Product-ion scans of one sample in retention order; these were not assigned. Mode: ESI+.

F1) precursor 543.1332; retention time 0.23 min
mass/charge | Relative
----- | -----
543.1333 | 100
365.1066 | 40
201.9348 | 38
363.9882 | 26
212.8539 | 13
196.8785 | 7
203.9340 | 5
348.0185 | 4
366.1089 | 4
226.8694 | 4
243.9462 | 4
222.9881 | 3
112.8963 | 3
365.9826 | 3

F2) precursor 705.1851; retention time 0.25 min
mass/charge | Relative
----- | -----
705.1845 | 100
201.9347 | 28
365.1056 | 14
363.9870 | 5
543.1306 | 4
527.1583 | 4
203.9346 | 3
185.9600 | 3
326.0342 | 2
348.0162 | 2
310.0565 | 1
366.1116 | 1
364.9030 | 1

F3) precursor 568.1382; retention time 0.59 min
mass/charge | Relative
----- | -----
177.0343 | 100
231.0441 | 50
243.0466 | 31
235.0218 | 24
245.0591 | 19
421.0822 | 18
306.0773 | 14
130.0507 | 13
170.0281 | 12
475.0939 | 12
288.0655 | 11
550.1295 | 11
136.0395 | 10
313.1435 | 10

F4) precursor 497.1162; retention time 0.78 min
mass/charge | Relative
----- | -----
136.0632 | 100
177.0335 | 18
348.0702 | 16
437.1544 | 15
293.1010 | 11
130.0503 | 8
428.0356 | 8
335.0821 | 6
137.0654 | 6
184.0985 | 5
438.1581 | 5
159.0584 | 4
334.1275 | 4
262.1315 | 4

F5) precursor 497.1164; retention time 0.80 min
mass/charge | Relative
----- | -----
136.0631 | 100
348.0685 | 17
177.0340 | 15
437.1535 | 13
293.1020 | 8
137.0646 | 6
261.1266 | 5
428.0409 | 5
130.0491 | 5
231.0463 | 5
184.0964 | 5

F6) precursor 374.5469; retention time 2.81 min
mass/charge | Relative
----- | -----
243.0891 | 100
172.0874 | 17
216.0782 | 9
200.0826 | 8
130.0674 | 8
169.1347 | 7
244.0887 | 7
169.0780 | 6
170.0637 | 5
359.1377 | 4
198.0692 | 4

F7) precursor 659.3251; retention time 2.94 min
mass/charge | Relative
----- | -----
230.1146 | 100
459.1827 | 14
231.1179 | 11
133.0603 | 11
213.0874 | 8
136.0802 | 7
70.0653 | 7
398.2009 | 6
301.1558 | 5
352.1182 | 5
259.1022 | 5

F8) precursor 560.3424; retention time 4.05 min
mass/charge | Relative
----- | -----
558.2369 | 100
524.2437 | 91
540.2285 | 65
557.2487 | 51
539.2289 | 33

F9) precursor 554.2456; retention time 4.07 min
mass/charge | Relative
----- | -----
554.2468 | 100
536.2371 | 34
537.2427 | 8
518.2294 | 8
538.2373 | 3

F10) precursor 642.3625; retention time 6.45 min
mass/charge | Relative
----- | -----
339.2902 | 100
188.0927 | 35
558.3209 | 34
340.2933 | 28
152.0715 | 17
559.3182 | 14
540.3085 | 10
122.0616 | 10
140.0737 | 9
294.0739 | 9
206.1050 | 8
220.0377 | 7
606.3459 | 6
588.3370 | 6

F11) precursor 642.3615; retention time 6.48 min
mass/charge | Relative
----- | -----
339.2908 | 100
558.3178 | 37
340.2958 | 31
188.0955 | 27
559.3244 | 19
152.0704 | 18
540.3135 | 11
220.0396 | 10
206.1034 | 10
294.0749 | 10
588.3329 | 8
606.3395 | 7
140.0751 | 7
122.0624 | 6

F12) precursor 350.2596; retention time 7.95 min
mass/charge | Relative
----- | -----
331.2174 | 100
313.2068 | 47
131.0014 | 32
295.1962 | 24
149.0145 | 23
223.0524 | 22
332.2208 | 15
231.1455 | 10
314.2074 | 8
167.0247 | 8
296.1985 | 7
112.0311 | 6
121.0317 | 5
333.2196 | 4

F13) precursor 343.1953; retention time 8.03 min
mass/charge | Relative
----- | -----
343.1962 | 100
281.1080 | 6
123.0123 | 5
211.0667 | 5

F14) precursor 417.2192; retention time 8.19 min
mass/charge | Relative
----- | -----
325.2188 | 100
326.2195 | 20
337.2050 | 6

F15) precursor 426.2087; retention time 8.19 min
mass/charge | Relative
----- | -----
325.2177 | 100
326.2205 | 26
338.0988 | 15
339.0928 | 8
340.1023 | 5
397.1657 | 4
342.0917 | 4

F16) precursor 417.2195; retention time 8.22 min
mass/charge | Relative
----- | -----
325.2188 | 100
326.2233 | 26
98.9773 | 6
116.9857 | 5
171.1418 | 4
309.1890 | 4

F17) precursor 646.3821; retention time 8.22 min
mass/charge | Relative
----- | -----
217.1231 | 100
325.2169 | 95
261.1498 | 54
326.2209 | 25
161.0614 | 18
218.1265 | 14
262.1540 | 11
367.2295 | 5
175.1143 | 5
391.2285 | 4
177.0928 | 4

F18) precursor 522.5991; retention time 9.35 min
mass/charge | Relative
----- | -----
522.5964 | 100

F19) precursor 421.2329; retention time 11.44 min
mass/charge | Relative
----- | -----
352.6812 | 100
353.6808 | 36
353.1815 | 29
278.0834 | 19
354.1801 | 16
147.1186 | 14
191.1442 | 13
280.0783 | 12
262.0510 | 11
421.2303 | 11
403.2007 | 10
354.6782 | 10
321.1461 | 9
115.9654 | 8

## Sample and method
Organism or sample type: Mus musculus
MS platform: impact
Preparation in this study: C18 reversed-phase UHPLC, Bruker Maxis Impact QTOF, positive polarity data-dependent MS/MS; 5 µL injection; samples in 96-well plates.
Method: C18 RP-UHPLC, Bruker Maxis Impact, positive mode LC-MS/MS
